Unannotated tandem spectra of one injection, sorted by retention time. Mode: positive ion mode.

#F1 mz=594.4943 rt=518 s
5-25% at m/z 117.0924, 133.0905, 175.1332, 177.1129, 204.1564, 310.3066, 340.3309, 577.4733, 594.4855.
above 60% of base peak at m/z 339.3252.

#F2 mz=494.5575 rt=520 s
above 60% of base peak at m/z 98.9825, 116.9943, 123.1176, 125.1333, 215.0869, 267.1697, 271.3213, 475.4052, 481.4254, 492.5521.

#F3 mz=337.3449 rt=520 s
5-25% at m/z 85.1011, 123.1140, 168.0390, 177.1115, 207.2119, 268.2689, 308.9019, 321.3143.
25-60% at m/z 152.0032.
above 60% of base peak at m/z 337.3486.

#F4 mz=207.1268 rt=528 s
5-25% at m/z 81.0742, 83.0616, 104.0566, 124.0821, 148.0872, 150.0646, 165.1140, 166.0629, 166.0966.
above 60% of base peak at m/z 207.1243.

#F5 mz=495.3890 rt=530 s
below 5% at m/z 211.0793, 455.3906.
5-25% at m/z 87.0465, 167.1758, 268.1694, 448.9874, 457.3441.
25-60% at m/z 267.1724, 435.3618.
above 60% of base peak at m/z 98.9827.

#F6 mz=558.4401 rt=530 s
5-25% at m/z 98.9834, 123.0926, 126.0670, 208.9160, 233.1751, 253.8518, 281.1896, 313.2004, 435.3546.
above 60% of base peak at m/z 124.0870.

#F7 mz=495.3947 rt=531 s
below 5% at m/z 242.2848, 268.1783, 468.6780, 493.3701.
5-25% at m/z 435.3576, 436.3632, 457.3381, 492.5480.
25-60% at m/z 267.1708.
above 60% of base peak at m/z 98.9841.

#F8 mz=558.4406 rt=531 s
5-25% at m/z 117.0935, 123.0887, 125.0731, 125.0927, 126.0658, 127.0697, 215.1550, 220.8930, 556.4315.
above 60% of base peak at m/z 124.0868.

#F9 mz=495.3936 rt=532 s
below 5% at m/z 124.0839, 162.9022, 242.2819, 318.1378, 415.2675.
5-25% at m/z 267.1691, 436.3531, 457.3336.
25-60% at m/z 435.3622.
above 60% of base peak at m/z 98.9832.

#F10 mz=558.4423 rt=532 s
below 5% at m/z 118.0928, 157.0981, 176.1342, 245.1740.
5-25% at m/z 98.9822, 101.0714, 117.0865, 125.0887, 126.0649.
above 60% of base peak at m/z 124.0850.

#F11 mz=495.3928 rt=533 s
below 5% at m/z 149.1328, 203.1398, 328.2197, 493.5560.
5-25% at m/z 116.9949, 267.1735, 435.3604, 436.3546, 457.3413.
above 60% of base peak at m/z 98.9832.

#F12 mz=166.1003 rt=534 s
below 5% at m/z 84.0444, 115.0340, 149.0700, 149.0894, 151.0099.
5-25% at m/z 125.0897, 140.0560, 148.0832.
above 60% of base peak at m/z 124.0867, 166.0983.

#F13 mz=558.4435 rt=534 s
5-25% at m/z 98.9856, 123.0921, 125.0756, 126.0680, 190.8966, 281.9494, 353.0562, 435.3620, 556.3557.
above 60% of base peak at m/z 124.0867.

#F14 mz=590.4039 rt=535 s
25-60% at m/z 83.0873, 115.0748, 233.1775, 267.1767, 311.3217, 331.7309, 335.2467, 588.5710.
above 60% of base peak at m/z 310.3132, 587.5517.

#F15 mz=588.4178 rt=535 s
25-60% at m/z 75.0424, 111.0556, 126.9942, 253.0481, 407.2401.
above 60% of base peak at m/z 117.0909, 585.4714, 586.3872, 586.4637, 586.5303.

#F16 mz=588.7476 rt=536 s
25-60% at m/z 90.9762, 142.9327, 215.1463, 247.1582, 322.2026, 526.6579.
above 60% of base peak at m/z 81.0330, 310.3125, 552.1921, 583.3902.

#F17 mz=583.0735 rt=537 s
25-60% at m/z 81.0313, 99.0808, 175.1346, 302.2155, 535.5189, 579.9252, 580.4347, 580.9238.
above 60% of base peak at m/z 98.9852, 117.0902.

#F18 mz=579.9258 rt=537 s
25-60% at m/z 81.0256, 87.0438, 117.0937, 157.1057, 163.1440, 175.1337, 302.2099, 371.2355, 457.3389.
above 60% of base peak at m/z 579.9281.

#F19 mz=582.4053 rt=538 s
5-25% at m/z 81.0294, 117.0903, 273.1785, 302.2047, 579.9243, 580.2555, 580.4275.
25-60% at m/z 98.9836, 579.2509.
above 60% of base peak at m/z 582.4062.

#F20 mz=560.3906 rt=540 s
5-25% at m/z 89.0570, 123.0914, 125.0739, 126.0639, 304.6926, 310.3083, 557.9065, 558.4064.
25-60% at m/z 560.3854.
above 60% of base peak at m/z 124.0866.

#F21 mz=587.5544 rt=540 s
5-25% at m/z 101.0956, 117.0863, 215.1465, 233.1711, 244.1809, 267.8549, 462.0078, 575.3060.
25-60% at m/z 186.1243.
above 60% of base peak at m/z 585.4680.

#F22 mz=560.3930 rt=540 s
5-25% at m/z 89.0605, 123.0880, 125.0879, 126.0637, 282.2806, 310.3090, 557.9103, 558.4271.
above 60% of base peak at m/z 124.0866, 560.3898.

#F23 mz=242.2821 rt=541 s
below 5% at m/z 123.0934, 171.0946, 185.0939.
5-25% at m/z 85.0992, 86.1050, 128.0502, 185.1060, 201.1494.
above 60% of base peak at m/z 242.2842.

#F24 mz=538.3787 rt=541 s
5-25% at m/z 98.9852, 101.0687, 198.9065, 260.1588, 281.2835, 331.0874, 479.3255, 536.6155.
above 60% of base peak at m/z 282.2780, 538.3771.

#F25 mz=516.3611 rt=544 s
5-25% at m/z 80.0521, 84.0429, 98.9824, 176.9594, 190.8987, 257.2775, 435.3524, 460.2669, 479.3206.
above 60% of base peak at m/z 516.3616.

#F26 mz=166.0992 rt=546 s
below 5% at m/z 85.0392, 107.0485, 125.0940, 140.1164, 148.0826, 149.0856.
5-25% at m/z 84.0402, 125.0668.
above 60% of base peak at m/z 124.0864, 166.0974.

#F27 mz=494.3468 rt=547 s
5-25% at m/z 116.9909, 187.0388, 210.1219, 232.1051, 279.7033, 435.3534, 457.3517, 494.3488.
25-60% at m/z 267.1673.
above 60% of base peak at m/z 98.9837.

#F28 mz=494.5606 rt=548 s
below 5% at m/z 116.9936, 359.7980, 436.3641, 457.3513, 467.3034, 492.5440.
5-25% at m/z 267.1700, 435.3595.
25-60% at m/z 98.9841.
above 60% of base peak at m/z 494.5639.

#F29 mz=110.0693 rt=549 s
5-25% at m/z 82.0654, 107.0837.
above 60% of base peak at m/z 110.0695.

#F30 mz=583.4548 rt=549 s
5-25% at m/z 129.0479, 300.7280, 431.2602, 478.3130, 516.3351, 539.5304, 581.4182, 581.5156.
25-60% at m/z 581.9131.
above 60% of base peak at m/z 583.4553.

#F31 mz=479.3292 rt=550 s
below 5% at m/z 161.1129, 164.0828, 169.1884, 211.0392, 282.2766, 311.1349.
5-25% at m/z 267.1677, 435.3577.
25-60% at m/z 479.3258.
above 60% of base peak at m/z 98.9835.

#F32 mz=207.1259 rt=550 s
5-25% at m/z 83.0591, 83.9573, 121.0806, 124.0856, 148.0878, 150.0670, 166.0988, 166.1102.
25-60% at m/z 165.1132.
above 60% of base peak at m/z 207.1237.

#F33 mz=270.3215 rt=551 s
25-60% at m/z 230.1384.
above 60% of base peak at m/z 85.1021, 140.0687, 199.0876, 201.1415, 214.1293, 256.1363, 268.2665.

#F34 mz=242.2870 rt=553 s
25-60% at m/z 86.1028, 175.0842, 179.9787, 184.0841, 186.0941, 200.1755, 226.1360, 229.1618, 240.2260.
above 60% of base peak at m/z 85.0993.

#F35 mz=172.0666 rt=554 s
5-25% at m/z 100.1129, 113.0349, 128.0343, 129.9227, 130.0255.
above 60% of base peak at m/z 130.0594.

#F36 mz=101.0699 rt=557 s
below 5% at m/z 101.0493.
5-25% at m/z 100.0764.
above 60% of base peak at m/z 101.0708.

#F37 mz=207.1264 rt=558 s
5-25% at m/z 84.0421, 124.0852, 150.0627, 164.1158, 165.0843, 192.1101, 194.9213.
25-60% at m/z 148.0863.
above 60% of base peak at m/z 165.1127, 207.1256.

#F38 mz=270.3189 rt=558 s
25-60% at m/z 156.0049, 173.0993, 175.1085, 190.1128, 209.0755.
above 60% of base peak at m/z 82.0276, 199.0982, 230.1454.

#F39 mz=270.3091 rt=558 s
25-60% at m/z 189.1127, 235.0970.
above 60% of base peak at m/z 81.0694, 184.0894, 186.1024, 212.0433, 212.1126, 228.1339, 230.1400, 268.3365.

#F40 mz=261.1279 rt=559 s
5-25% at m/z 149.0791, 232.1187, 242.2849, 243.1257, 245.1121, 259.2820.
above 60% of base peak at m/z 261.1296.

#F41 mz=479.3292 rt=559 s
below 5% at m/z 137.0043, 226.9606.
5-25% at m/z 90.9760, 267.1698, 268.1725, 310.1378, 311.1332, 435.3544.
above 60% of base peak at m/z 98.9835, 479.3231.

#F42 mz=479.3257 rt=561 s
5-25% at m/z 124.9382, 148.0511, 267.1708, 268.1805, 286.1952, 311.1337, 435.3557, 477.3206.
above 60% of base peak at m/z 98.9834, 479.3294.

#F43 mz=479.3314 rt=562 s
5-25% at m/z 112.8498, 170.9313, 177.0439, 267.1718, 268.1703, 435.3553, 436.3658, 441.3781.
25-60% at m/z 98.9856.
above 60% of base peak at m/z 479.3249.

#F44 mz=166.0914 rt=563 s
below 5% at m/z 82.0645, 83.0605, 124.0578, 125.0692, 132.0424.
5-25% at m/z 84.0462, 148.0859.
above 60% of base peak at m/z 124.0869.

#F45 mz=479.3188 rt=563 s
5-25% at m/z 116.9935, 267.1707, 311.1308, 359.2200, 375.9776, 381.1753, 422.1818, 435.3620.
above 60% of base peak at m/z 98.9833, 479.3213.

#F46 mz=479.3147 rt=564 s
5-25% at m/z 81.0704, 82.9451, 124.9378, 142.9485, 280.2868, 283.2607, 419.2071.
25-60% at m/z 311.1358, 435.3557.
above 60% of base peak at m/z 98.9837.

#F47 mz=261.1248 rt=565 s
5-25% at m/z 176.0107.
25-60% at m/z 163.0872, 174.0901, 227.9700.
above 60% of base peak at m/z 90.9745.

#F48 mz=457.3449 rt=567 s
5-25% at m/z 92.9804, 101.0701, 164.1430, 200.8681, 209.0482, 211.2092, 254.0527, 403.2401, 455.3292.
above 60% of base peak at m/z 457.3405.

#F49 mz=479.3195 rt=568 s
below 5% at m/z 155.1138, 217.0775, 477.2847.
5-25% at m/z 107.9678, 256.2654, 267.1672, 268.1739, 435.3615.
25-60% at m/z 98.9840.
above 60% of base peak at m/z 479.3219.

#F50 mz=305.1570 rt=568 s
below 5% at m/z 113.0552, 145.0860, 148.0313, 164.0869, 213.2406.
5-25% at m/z 91.0543, 212.2324, 260.9899, 303.1444.
above 60% of base peak at m/z 305.1558.

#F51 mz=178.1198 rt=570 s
25-60% at m/z 91.0551, 121.0672, 122.0837, 141.0626.
above 60% of base peak at m/z 119.0486.

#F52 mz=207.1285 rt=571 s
5-25% at m/z 97.0732, 124.0909, 147.0995, 149.0881, 150.0657, 164.1142, 166.1166.
25-60% at m/z 148.0875, 166.0947.
above 60% of base peak at m/z 165.1121.

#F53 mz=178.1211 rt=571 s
below 5% at m/z 91.0539, 132.0815, 135.9240, 144.0577, 149.0223, 158.1001.
5-25% at m/z 119.0473.
above 60% of base peak at m/z 178.1245.

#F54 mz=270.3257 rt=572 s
25-60% at m/z 85.0999, 158.0697, 184.8896, 215.0473, 224.0414.
above 60% of base peak at m/z 80.9472, 156.0088, 174.1331, 210.1318, 230.1399.

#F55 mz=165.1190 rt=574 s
below 5% at m/z 97.0768, 106.0643, 125.0764, 126.0208, 135.0900.
5-25% at m/z 82.0336, 83.0584, 84.0447, 148.0888.
above 60% of base peak at m/z 124.0868.

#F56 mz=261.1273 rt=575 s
5-25% at m/z 124.0832.
25-60% at m/z 136.0872, 176.0782, 190.0636, 205.1250, 215.0849, 244.1469.
above 60% of base peak at m/z 90.9761.

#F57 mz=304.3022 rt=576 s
5-25% at m/z 190.0175, 199.1672, 219.0595, 245.1348, 293.7405, 302.2048.
25-60% at m/z 168.0404, 190.0380, 207.0661.
above 60% of base peak at m/z 91.0546.

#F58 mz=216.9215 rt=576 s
25-60% at m/z 87.9791, 130.0301, 161.1080, 162.1260, 188.1095, 189.9990, 215.1303.
above 60% of base peak at m/z 80.9471.

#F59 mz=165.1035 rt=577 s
below 5% at m/z 83.0515, 84.0545, 93.0562, 96.0534, 125.0562, 126.0640.
5-25% at m/z 123.0907, 125.0802, 148.0872.
above 60% of base peak at m/z 124.0867.

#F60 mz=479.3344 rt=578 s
5-25% at m/z 124.9370, 191.1785, 245.0715, 311.1359, 312.1509, 313.1479, 342.7664, 435.3570, 456.3011.
above 60% of base peak at m/z 98.9849.

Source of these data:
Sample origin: Homo sapiens
Acquired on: maXis impact HD
Study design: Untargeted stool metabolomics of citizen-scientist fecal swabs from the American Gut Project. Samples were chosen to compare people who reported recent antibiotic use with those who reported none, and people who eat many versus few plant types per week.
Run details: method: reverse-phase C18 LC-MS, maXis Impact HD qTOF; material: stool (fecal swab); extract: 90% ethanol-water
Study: American Gut Phase 1 - Metabolomics
Accession: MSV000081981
